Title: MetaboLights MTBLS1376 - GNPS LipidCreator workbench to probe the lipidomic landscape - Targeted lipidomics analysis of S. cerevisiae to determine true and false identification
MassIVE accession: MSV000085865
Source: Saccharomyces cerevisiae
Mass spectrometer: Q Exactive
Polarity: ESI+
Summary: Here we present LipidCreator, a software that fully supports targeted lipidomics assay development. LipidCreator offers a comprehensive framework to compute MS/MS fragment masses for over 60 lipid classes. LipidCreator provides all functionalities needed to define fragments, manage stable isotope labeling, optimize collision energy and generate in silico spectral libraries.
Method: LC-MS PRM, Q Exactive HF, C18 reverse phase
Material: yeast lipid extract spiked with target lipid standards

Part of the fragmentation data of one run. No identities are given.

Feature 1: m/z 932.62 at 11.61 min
72.25 48
76.98 55
80.60 52
84.29 52
85.86 48
93.16 63
93.79 49
103.30 50
103.30 55
160.16 55
271.07 62
352.60 62
569.45 114
693.44 319
712.99 246
752.52 999
753.52 104
826.27 64
872.48 94

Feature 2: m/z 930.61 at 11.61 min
65.46 38
65.65 52
65.69 33
68.18 36
72.73 34
74.48 37
79.58 34
108.69 33
118.94 35
139.94 37
147.18 42
192.31 37
211.91 181
211.92 999
211.95 60
211.96 63
211.97 65
225.22 39
235.55 40
237.58 40
249.80 36
364.58 38
495.40 46
506.73 40
641.64 41
734.47 208

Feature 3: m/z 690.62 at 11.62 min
170.06 367
521.46 999
690.51 466

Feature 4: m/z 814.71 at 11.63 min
61.19 39
65.29 36
70.95 39
71.01 44
77.44 38
92.14 36
114.44 35
122.04 39
184.07 234
206.91 40
211.70 236
211.71 999
394.10 44
419.85 36
577.58 35
701.88 42

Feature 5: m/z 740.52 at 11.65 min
72.08 707
73.08 104
170.06 47
192.00 999
285.24 42
467.37 36
549.49 82
571.47 296
669.44 48
712.84 42
740.51 401

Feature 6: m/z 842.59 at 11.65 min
61.19 51
62.51 48
65.69 43
67.01 48
78.36 41
80.51 47
80.69 47
85.72 48
95.21 49
102.61 48
129.77 49
169.46 50
173.72 49
184.07 697
196.25 54
303.47 238
381.47 49
563.50 314
564.51 363
565.51 999
575.50 121
669.60 54
712.84 202

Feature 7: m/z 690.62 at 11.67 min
170.06 377
521.46 999
549.48 88
690.51 477

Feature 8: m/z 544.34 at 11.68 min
67.73 57
73.53 62
77.03 69
80.69 66
84.58 62
91.45 56
91.62 66
94.14 62
96.40 57
107.33 55
137.17 58
152.29 60
155.50 55
167.10 59
180.86 58
197.96 62
200.20 55
211.77 816
211.78 999
212.74 56
221.03 56
261.31 58
266.65 54
303.49 240
305.00 61
389.02 62
400.71 63
522.36 61

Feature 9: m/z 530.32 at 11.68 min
56.00 35
57.60 36
62.58 35
65.61 37
68.31 34
68.38 31
72.47 51
73.03 41
73.98 42
76.85 34
89.66 37
104.63 38
133.09 62
160.02 35
161.20 32
177.11 54
211.92 999
211.95 77
211.96 108
211.97 76
231.14 79
257.21 41
313.27 61
359.21 182
485.35 82
495.44 76
530.37 202
530.53 33

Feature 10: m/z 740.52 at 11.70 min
72.08 999
73.08 196
192.00 222
192.04 61
571.47 66
740.51 650

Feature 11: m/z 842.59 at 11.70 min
184.07 999
303.47 48
563.50 95
564.51 160
565.51 513
712.89 73

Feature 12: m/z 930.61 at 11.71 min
70.71 34
97.10 30
189.11 30
267.27 37
361.52 33
397.13 35
493.39 44
495.40 999
511.40 393
712.44 60
732.45 32
734.46 199
737.42 152
